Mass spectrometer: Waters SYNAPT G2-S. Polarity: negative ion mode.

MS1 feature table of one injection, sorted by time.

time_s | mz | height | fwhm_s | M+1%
824 | 188.933 | 4.0e2 | 8 | -
824 | 408.790 | 3.3e2 | 12 | -
824 | 554.720 | 3.0e2 | 5 | -
824 | 424.783 | 3.0e2 | 14 | -
824 | 250.840 | 2.7e2 | 11 | -
824 | 340.859 | 2.1e2 | 7 | -
824 | 534.804 | 1.8e2 | 14 | -
824 | 374.884 | 1.7e2 | 13 | -
825 | 194.905 | 1.1e3 | 22 | -
825 | 150.915 | 1.0e3 | 20 | -
825 | 408.784 | 2.7e2 | 8 | -
825 | 408.823 | 2.7e2 | 16 | -
825 | 472.833 | 2.1e2 | 24 | -
825 | 326.904 | 2.1e2 | 9 | -
826 | 307.855 | 1.0e3 | 19 | -
826 | 453.786 | 3.3e2 | 19 | -
826 | 342.814 | 3.3e2 | 19 | -
826 | 190.873 | 2.4e2 | 15 | -
826 | 352.852 | 2.3e2 | 8 | -
826 | 334.864 | 2.2e2 | 16 | -
826 | 364.798 | 2.0e2 | 7 | -
827 | 631.188 | 3.5e2 | 5 | -
827 | 303.856 | 2.2e2 | 14 | -
827 | 508.747 | 2.1e2 | 9 | -
827 | 206.972 | 2.0e2 | 16 | -
827 | 187.929 | 1.9e2 | 10 | -
827 | 408.812 | 1.9e2 | 21 | -
828 | 228.954 | 6.7e2 | 13 | -
828 | 263.865 | 5.0e2 | 22 | -
828 | 482.791 | 2.7e2 | 16 | -
828 | 521.773 | 2.6e2 | 12 | -
828 | 171.934 | 1.7e2 | 8 | -
829 | 341.837 | 2.1e2 | 13 | -
829 | 342.835 | 1.8e2 | 14 | -
830 | 217.860 | 4.4e2 | 8 | -
830 | 207.929 | 2.2e2 | 18 | -
831 | 437.814 | 2.5e2 | 9 | -
831 | 476.771 | 2.1e2 | 6 | -
833 | 145.930 | 9.7e2 | 33 | -
833 | 258.914 | 2.5e2 | 5 | -
835 | 230.979 | 2.4e2 | 12 | -
835 | 326.838 | 1.8e2 | 7 | -
836 | 101.940 | 4.2e2 | 22 | -
837 | 235.925 | 4.3e2 | 27 | -
837 | 241.884 | 2.8e2 | 5 | -
837 | 352.855 | 2.7e2 | 9 | -
838 | 311.833 | 2.0e2 | 11 | -
839 | 239.902 | 4.6e2 | 30 | -
839 | 112.985 | 2.3e2 | 26 | -
840 | 324.860 | 1.9e2 | 29 | -
841 | 151.923 | 3.0e2 | 20 | -
841 | 195.912 | 2.9e2 | 13 | -
842 | 243.879 | 1.6e2 | 31 | -
845 | 152.894 | 1.1e3 | 47 | -
846 | 326.842 | 3.2e2 | 8 | -
847 | 264.872 | 2.8e2 | 14 | -
849 | 163.941 | 1.6e2 | 16 | -
852 | 278.876 | 2.3e2 | 10 | -
852 | 182.919 | 1.7e2 | 5 | -
853 | 166.911 | 1.9e2 | 15 | -
855 | 272.825 | 2.0e2 | 7 | -
858 | 234.871 | 2.3e2 | 7 | -
858 | 246.865 | 1.7e2 | 15 | -
859 | 286.802 | 1.9e2 | 18 | -
860 | 241.882 | 7.1e2 | 19 | -
860 | 332.800 | 2.7e2 | 35 | -
860 | 374.804 | 2.4e2 | 24 | -
860 | 274.826 | 2.4e2 | 10 | -
860 | 224.903 | 1.8e2 | 12 | -
861 | 271.834 | 2.5e2 | 24 | -
864 | 167.881 | 2.8e2 | 17 | -
864 | 348.814 | 2.0e2 | 28 | -
865 | 322.844 | 4.2e2 | 6 | -
865 | 365.807 | 2.7e2 | 8 | -
866 | 218.915 | 1.6e2 | 9 | -
869 | 250.840 | 2.1e2 | 13 | -
869 | 271.839 | 2.0e2 | 7 | -
871 | 450.790 | 3.6e2 | 13 | -
871 | 503.702 | 2.1e2 | 14 | -
873 | 488.744 | 2.6e2 | 13 | -
874 | 374.809 | 2.6e2 | 13 | -
874 | 332.833 | 2.0e2 | 4 | -
875 | 466.763 | 3.1e2 | 14 | -
875 | 116.928 | 3.1e2 | 4 | -
875 | 133.930 | 2.0e2 | 21 | -
877 | 250.846 | 3.2e2 | 25 | -
877 | 348.809 | 3.0e2 | 18 | -
878 | 472.773 | 2.4e2 | 15 | -
878 | 245.844 | 2.4e2 | 13 | -
880 | 456.811 | 2.3e2 | 15 | -
882 | 405.745 | 1.7e2 | 30 | -
884 | 218.884 | 2.1e2 | 5 | -
885 | 291.865 | 1.8e2 | 10 | -
885 | 250.842 | 1.7e2 | 14 | -
886 | 272.831 | 2.5e2 | 9 | -
887 | 354.815 | 1.6e2 | 5 | -
889 | 570.738 | 1.9e2 | 13 | -
893 | 271.834 | 1.9e2 | 14 | -
894 | 218.886 | 2.1e2 | 9 | -
894 | 234.870 | 1.8e2 | 10 | -
